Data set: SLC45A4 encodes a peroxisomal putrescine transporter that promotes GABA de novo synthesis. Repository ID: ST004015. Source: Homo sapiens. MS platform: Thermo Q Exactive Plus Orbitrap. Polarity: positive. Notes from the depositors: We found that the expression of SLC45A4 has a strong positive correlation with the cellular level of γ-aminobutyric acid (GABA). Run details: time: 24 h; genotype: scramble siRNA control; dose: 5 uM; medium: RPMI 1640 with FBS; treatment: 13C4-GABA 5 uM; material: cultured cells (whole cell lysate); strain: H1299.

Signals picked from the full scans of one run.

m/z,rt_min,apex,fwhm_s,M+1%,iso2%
732.552,2.10,1.0e7,4,46,28
758.568,2.10,8.4e6,4,46,-
703.573,2.10,5.4e6,4,45,11
784.583,2.10,3.8e6,4,46,-
782.567,2.10,3.7e6,4,49,-
808.582,2.10,2.6e6,4,48,-
706.537,2.10,2.5e6,4,43,11
810.598,2.10,2.3e6,4,52,-
746.567,2.10,1.9e6,4,47,16
744.552,2.10,1.3e6,4,49,-
746.603,2.10,1.1e6,4,47,14
772.583,2.10,1.1e6,4,47,-
730.537,2.10,9.9e5,4,45,-
836.614,2.10,9.2e5,4,52,-
766.535,2.10,7.4e5,4,44,-
838.629,2.10,6.7e5,4,49,22
904.588,2.10,6.6e5,4,50,-
718.536,2.10,6.5e5,5,43,-
625.659,2.10,6.3e5,4,45,13
744.588,2.10,5.8e5,4,45,-
718.572,2.10,5.5e5,4,48,-
832.583,2.10,5.3e5,4,-,-
768.587,2.10,4.7e5,4,58,-
754.535,2.10,4.4e5,5,-,-
740.521,2.10,3.5e5,5,49,-
818.636,2.10,3.4e5,6,52,-
689.558,2.10,3.4e5,3,38,-
152.107,2.10,3.2e5,4,-,-
195.122,2.10,1.2e6,8,-,-
774.598,2.10,1.0e6,4,46,13
814.630,2.10,7.8e5,4,46,16
780.551,2.10,6.0e5,5,48,-
675.542,2.10,5.8e5,4,40,13
720.587,2.10,3.6e5,4,-,-
199.039,2.13,4.2e5,58,-,-
79.022,2.14,2.6e7,8,2,5
146.165,2.21,1.9e6,37,8,-
222.005,2.24,1.9e6,59,-,-
262.981,2.25,6.5e5,56,-,-
338.967,2.29,3.3e5,56,-,-
188.128,2.30,3.2e5,8,10,-
241.049,2.33,1.1e6,63,-,-
180.978,2.39,9.8e5,59,-,-
200.023,2.40,2.2e6,62,-,-
170.081,2.45,6.9e5,10,9,-
297.990,2.70,5.5e5,60,-,-
158.012,2.71,9.0e5,65,-,-
114.066,2.98,3.1e5,10,-,-
156.984,3.15,8.9e5,41,-,-
198.010,3.15,6.2e5,41,-,-
150.112,3.22,7.3e6,18,-,-
151.115,3.25,4.7e5,19,-,-
711.068,3.27,1.0e6,15,10,-
709.071,3.27,5.1e5,16,10,-
713.065,3.27,1.2e6,16,9,80
717.059,3.27,5.6e5,15,-,-
122.081,3.62,4.9e5,16,5,-
205.097,3.66,4.7e5,14,13,-
228.195,3.66,3.3e5,114,13,-
159.091,3.68,3.3e5,12,-,-
141.034,3.72,4.7e6,10,6,-
273.076,3.72,3.9e6,10,11,-
318.133,3.72,5.1e5,9,13,-
295.057,3.73,5.4e5,11,13,-
98.976,3.86,3.7e5,41,-,-
120.081,3.90,4.7e5,17,9,-
185.021,3.91,3.2e5,41,-,-
166.086,3.92,2.3e6,16,10,-
232.154,3.92,4.8e5,13,13,-
199.001,3.94,2.2e6,34,-,-
200.023,3.94,1.8e6,42,-,-
200.996,3.97,8.3e5,34,-,-
140.002,3.98,4.8e6,41,-,-
181.028,4.02,1.4e7,43,7,-
165.051,4.02,3.9e6,41,4,15
241.049,4.02,9.5e5,42,-,-
204.995,4.02,5.1e5,30,-,-
166.051,4.02,4.4e5,41,-,-
199.999,4.02,4.1e5,33,-,-
297.990,4.04,4.2e5,32,-,-
132.102,4.27,5.2e6,14,7,-
86.097,4.27,8.2e5,15,6,-
406.279,4.31,1.2e6,96,-,-
132.102,4.73,7.9e6,17,7,1
86.097,4.74,1.8e6,17,6,-
220.118,4.82,1.3e6,8,9,-
150.058,5.00,1.3e6,19,-,-
158.108,5.05,3.3e6,19,-,-
113.164,5.18,7.1e6,9,5,-
104.107,5.20,9.8e6,9,6,-
118.086,5.23,1.9e6,12,5,-
130.159,5.31,3.9e5,7,10,-
113.164,5.40,1.6e7,5,5,-
104.107,5.41,2.3e7,5,0,-
105.111,5.41,1.3e6,5,2,-
112.157,5.41,5.3e5,5,-,-
151.096,5.45,5.7e5,239,-,-
118.123,5.45,4.1e5,104,-,-
182.081,5.45,1.7e6,10,10,-
199.001,5.60,2.6e6,49,-,-
222.054,5.60,9.6e5,48,9,-
218.033,5.60,3.2e5,29,-,-
181.028,5.60,1.7e7,49,7,1
222.005,5.60,1.0e6,41,7,-
140.002,5.62,6.9e6,47,4,-
158.012,5.62,1.0e6,38,-,-
297.990,5.62,6.6e5,31,-,-
98.976,5.62,5.7e5,43,-,-
185.021,5.62,3.8e5,48,-,-
144.982,5.62,3.4e5,128,-,-
118.086,5.67,2.0e6,11,6,-
246.021,5.75,6.2e5,11,7,6
126.022,5.76,7.2e6,10,-,-
128.018,5.76,3.5e5,9,-,-
148.004,5.76,3.2e5,9,-,-
204.995,5.77,7.8e5,33,-,-
204.123,5.79,3.3e6,8,10,-
100.076,5.80,5.3e5,155,-,-
206.991,5.82,3.2e5,42,-,-
122.081,5.83,5.1e5,73,5,-
165.051,5.86,7.0e6,44,11,15
134.091,5.86,6.3e5,2,-,-
199.999,5.87,6.5e5,42,-,-
133.085,5.87,4.2e5,3,-,-
200.023,5.88,4.0e6,43,-,-
241.049,5.88,2.0e6,40,-,-
200.996,5.89,1.0e6,49,-,-
206.077,5.89,3.5e5,42,11,-
134.091,5.89,8.7e5,2,-,-
225.071,5.90,6.8e5,39,-,-
133.085,5.90,5.6e5,2,-,-
139.113,5.90,4.3e5,2,-,-
184.045,5.91,9.7e5,38,-,-
131.118,5.91,6.2e5,8,7,-
132.078,5.91,3.8e5,10,-,-
124.024,5.92,5.3e5,43,15,-
134.091,5.92,1.0e6,2,-,-
136.103,5.93,6.9e7,10,6,-
135.097,5.93,3.4e6,10,-,-
135.106,5.94,8.3e5,10,-,-
133.085,5.94,6.0e5,2,-,-
139.113,5.95,4.3e5,4,-,-
214.038,5.95,8.5e5,8,-,-
194.156,5.95,6.4e5,8,-,-
255.065,5.96,5.6e5,8,-,-
164.132,5.97,6.1e5,8,-,-
165.138,5.98,1.1e7,8,8,-
223.191,5.98,4.5e5,6,10,-
74.097,5.98,4.9e5,10,-,-
116.071,5.99,7.9e7,8,6,-
123.105,5.99,1.7e6,8,-,-
106.086,5.99,7.8e5,9,6,-
111.092,5.99,4.2e5,42,-,-
124.111,6.00,3.0e7,8,6,-
78.107,6.00,1.2e6,7,7,-
158.085,6.01,1.2e6,6,-,-
239.105,6.02,9.0e5,6,-,-
261.087,6.02,5.8e5,3,9,-
216.116,6.03,6.8e5,4,-,-
292.102,6.03,1.4e6,7,3,3
276.125,6.03,8.3e5,6,-,-
122.081,6.03,4.8e5,7,7,-
485.229,6.03,3.2e5,5,-,-
277.061,6.04,5.6e5,3,-,-
174.059,6.06,2.5e6,4,5,7
232.090,6.08,8.7e5,4,-,-
203.223,6.08,1.2e6,34,-,-
129.139,6.08,5.0e5,13,9,-
237.978,6.12,1.1e6,23,9,-
233.078,6.12,6.3e5,17,-,-
191.982,6.12,1.1e6,6,6,17
399.177,6.13,1.4e6,17,-,-
196.952,6.13,1.2e6,23,-,-
100.112,6.13,6.8e5,73,-,-
120.966,6.13,5.8e5,17,-,-
114.128,6.13,3.5e5,14,-,-
174.149,6.13,3.3e5,9,-,-
296.927,6.14,4.5e5,14,-,-
315.083,6.14,3.6e5,16,-,-
374.826,6.15,3.9e5,5,-,-
79.990,6.15,5.6e5,10,-,-
124.923,6.15,4.4e5,7,-,-
290.883,6.16,2.3e6,6,5,28
218.943,6.16,1.7e6,10,5,14
392.905,6.16,1.6e6,9,9,23
318.878,6.16,1.3e6,5,-,-
238.913,6.16,6.9e5,6,-,-
274.852,6.16,6.6e5,8,-,-
265.111,6.16,5.9e5,11,15,-
528.847,6.16,5.3e5,4,10,38
336.889,6.16,3.9e5,5,-,-
474.905,6.16,3.5e5,8,18,-
312.901,6.16,3.3e5,11,-,-
234.917,6.16,3.9e7,6,5,22
176.875,6.16,1.6e7,9,-,-
332.893,6.16,1.3e7,5,7,28
178.873,6.16,3.4e6,10,-,-
294.929,6.16,3.1e6,14,7,-
122.924,6.16,2.8e6,8,-,-
430.870,6.16,1.9e6,4,10,36
372.828,6.16,1.2e6,6,6,-
376.928,6.16,9.4e5,11,16,-
334.873,6.16,9.0e5,6,5,27
316.919,6.16,8.5e5,7,-,-
330.067,6.16,8.4e5,6,-,-
490.882,6.16,6.2e5,7,-,-
136.940,6.17,9.0e7,8,2,15
94.930,6.17,9.4e6,12,-,-
278.951,6.17,1.5e6,15,14,29
96.928,6.17,1.4e6,11,-,-
220.901,6.17,1.4e6,6,-,-
270.046,6.17,1.4e6,7,-,-
232.090,6.17,6.7e5,5,-,-
140.936,6.17,6.0e5,8,-,-
138.919,6.17,5.1e5,12,-,-
320.876,6.17,3.9e5,5,-,-
374.808,6.18,4.6e5,7,-,-
330.818,6.18,3.4e5,7,-,-
378.925,6.18,3.3e5,9,-,-
376.787,6.19,3.3e5,13,-,-
166.667,6.22,1.3e6,9,21,-
277.083,6.22,5.4e5,14,17,-
381.109,6.22,4.6e5,14,24,-
276.831,6.22,3.9e5,14,-,-
350.895,6.22,3.4e5,16,-,-
231.099,6.23,6.2e5,17,-,-
115.117,6.23,5.6e5,10,-,-
232.841,6.23,4.1e5,14,-,-
353.078,6.23,3.4e5,13,21,-
189.052,6.23,9.9e5,16,7,-
202.087,6.25,3.4e5,5,-,-
203.093,6.26,6.0e6,6,8,7
160.901,6.27,5.8e5,25,-,-
164.132,6.30,8.9e5,2,-,-
165.138,6.30,1.7e7,7,8,-
136.104,6.31,6.6e5,12,-,-
158.012,6.44,5.6e5,15,-,-
195.122,6.44,4.4e5,11,-,-
151.096,6.45,3.4e5,12,8,-
120.070,6.46,2.4e7,5,0,-
121.073,6.46,5.1e5,5,-,-
119.066,6.47,4.0e5,5,-,-
78.956,6.49,5.0e5,3,-,-
146.165,6.49,1.0e7,35,8,-
144.927,6.49,2.0e6,3,-,-
222.004,6.50,3.1e6,4,7,-
120.966,6.50,2.2e6,3,2,7
168.946,6.50,1.0e6,3,-,-
89.108,6.50,1.0e6,5,-,-
206.027,6.50,9.4e5,4,11,12
72.081,6.50,5.6e5,5,-,-
302.973,6.50,4.2e5,3,-,-
262.981,6.51,4.1e6,6,-,-
234.917,6.51,9.6e5,3,-,-
173.078,6.51,8.6e5,4,-,-
242.961,6.51,7.9e5,3,-,-
215.125,6.51,6.7e5,4,-,-
115.117,6.51,4.6e5,3,-,-
318.899,6.51,3.8e5,2,-,-
273.167,6.51,3.4e5,5,-,-
296.918,6.51,3.3e5,2,-,-
274.910,6.51,3.1e5,2,-,-
202.969,6.51,3.8e6,4,5,7
344.984,6.51,3.0e6,21,-,-
247.003,6.51,2.0e6,6,-,-
142.051,6.51,1.3e6,2,-,-
308.933,6.51,7.6e5,3,-,-
316.920,6.51,7.5e5,3,-,-
261.109,6.51,6.2e5,3,14,-
217.104,6.51,5.3e5,4,-,-
280.953,6.51,4.1e5,4,-,-
390.935,6.51,3.5e5,3,-,-
337.104,6.51,3.3e5,5,-,-
284.972,6.52,4.5e6,5,7,7
250.948,6.52,3.3e6,4,4,-
329.006,6.52,1.5e6,21,-,-
210.956,6.52,1.4e6,3,-,-
164.033,6.52,1.2e6,2,-,-
166.667,6.52,7.7e5,3,-,-
294.938,6.52,6.0e5,4,-,-
365.135,6.52,4.1e5,6,-,-
614.953,6.52,3.2e5,3,-,-
398.923,6.52,7.1e5,3,-,-
366.975,6.53,1.9e6,5,10,8
542.926,6.53,3.5e5,3,-,-
448.978,6.53,1.0e6,6,-,-
480.926,6.53,8.7e5,3,-,-
530.980,6.53,4.9e5,7,-,-
521.927,6.53,3.5e5,2,-,-
551.450,6.53,3.4e5,2,-,-
562.929,6.54,7.9e5,3,-,-
468.946,6.54,4.6e5,3,-,-
685.933,6.54,6.0e5,3,-,-
849.938,6.54,4.1e5,3,57,-
592.451,6.54,3.6e5,5,-,-
527.973,6.54,3.3e5,2,-,-
878.960,6.55,5.5e5,10,-,-
294.963,6.55,4.0e5,16,-,-
105.042,6.55,9.8e5,3,-,-
950.958,6.55,3.5e5,13,-,-
580.470,6.56,1.0e6,12,-,-
837.958,6.56,6.3e5,11,28,-
797.458,6.56,3.8e5,3,-,-
434.984,6.56,9.1e5,15,-,-
643.485,6.56,3.8e5,6,-,-
531.960,6.56,3.6e5,13,-,-
702.973,6.57,6.8e6,12,-,-
621.974,6.57,1.3e6,13,-,-
568.994,6.57,7.3e5,8,-,-
949.985,6.57,5.3e5,9,-,-
695.965,6.57,4.1e5,10,-,-
908.481,6.57,3.6e5,9,-,-
777.967,6.57,3.4e5,9,-,-
146.019,6.57,1.2e7,15,-,-
608.990,6.57,5.3e6,9,15,-
516.986,6.57,4.3e6,14,-,-
664.996,6.57,1.9e6,8,-,-
813.996,6.57,1.6e6,7,-,-
105.042,6.57,1.2e6,13,-,-
472.996,6.57,7.3e5,14,-,-
754.998,6.57,3.5e5,11,-,-
602.484,6.57,3.4e5,6,-,-
978.503,6.57,3.3e5,4,-,-
254.982,6.58,1.8e7,12,-,-
352.004,6.58,1.3e7,11,-,-
336.985,6.58,6.6e6,11,9,-
418.988,6.58,5.4e6,10,11,-
731.994,6.58,2.9e6,8,-,-
188.999,6.58,2.3e6,13,6,-
772.995,6.58,2.2e6,8,-,-
681.017,6.58,9.6e5,9,15,-
855.499,6.58,6.1e5,5,-,-
765.987,6.58,5.1e5,6,-,-
442.949,6.58,4.9e5,11,-,-
575.015,6.58,3.6e5,16,-,-
803.019,6.58,3.3e5,3,-,-
268.998,6.58,3.2e8,12,7,1
433.004,6.58,9.5e7,10,-,-
515.007,6.58,5.8e7,9,-,-
679.012,6.58,2.3e7,8,-,-
761.015,6.58,1.2e7,8,-,-
567.989,6.58,8.5e6,9,-,-
598.013,6.58,5.6e6,9,25,-
568.490,6.58,2.3e6,9,-,-
485.986,6.58,1.8e6,9,-,-
703.977,6.58,1.2e6,11,23,-
720.515,6.58,9.9e5,5,-,-
638.513,6.58,9.1e5,6,-,-
642.983,6.58,7.5e5,9,-,-
763.020,6.58,7.0e5,8,18,-
672.005,6.58,6.0e5,6,-,-
631.003,6.58,5.0e5,6,-,-
795.008,6.58,4.8e5,5,-,-
867.481,6.58,4.6e5,8,164,-
104.958,6.58,4.1e5,2,-,-
583.998,6.58,4.1e5,9,-,-
925.521,6.58,3.3e5,4,-,-
227.125,6.58,3.2e5,9,-,-
854.998,6.59,1.3e6,7,-,-
884.019,6.59,9.8e5,5,-,-
814.499,6.59,7.6e5,5,-,-
907.980,6.59,7.6e5,9,-,-
911.005,6.59,5.1e5,7,-,-
989.982,6.59,4.2e5,8,66,-
649.991,6.59,4.5e6,8,-,-
106.997,6.59,1.6e6,14,-,-
746.999,6.59,1.1e6,8,-,-
255.986,6.59,1.1e6,12,-,-
773.497,6.59,9.0e5,7,-,-
519.980,6.59,7.9e5,9,36,-
966.020,6.59,4.8e5,4,-,-
713.005,6.59,4.8e5,5,-,-
806.988,6.59,4.2e5,7,-,-
884.521,6.59,4.1e5,7,-,-
937.501,6.59,3.3e5,7,-,-
516.010,6.60,7.7e6,9,24,3
784.976,6.60,4.8e6,11,-,-
680.015,6.60,4.2e6,8,-,-
866.978,6.60,3.2e6,10,-,-
638.011,6.60,2.3e6,6,12,-
661.972,6.60,2.1e6,11,-,-
802.016,6.60,1.5e6,6,50,-
732.496,6.60,1.0e6,7,16,-
597.511,6.60,6.3e5,6,-,-
688.958,6.60,4.7e5,12,-,-
666.000,6.60,4.3e5,7,-,-
272.006,6.60,3.5e5,9,-,-
590.002,6.60,3.4e5,3,41,-
186.995,6.60,3.0e8,13,-,-
351.001,6.60,1.4e8,11,-,-
597.009,6.60,3.5e7,9,-,-
526.987,6.60,7.8e6,9,8,-
843.017,6.60,7.2e6,7,25,6
172.979,6.60,5.1e6,13,-,-
925.020,6.60,4.0e6,7,23,6
500.991,6.60,4.0e6,9,16,5
690.992,6.60,3.8e6,8,14,-
582.994,6.60,2.7e6,9,-,-
353.005,6.60,2.7e6,11,-,-
762.018,6.60,2.3e6,8,-,-
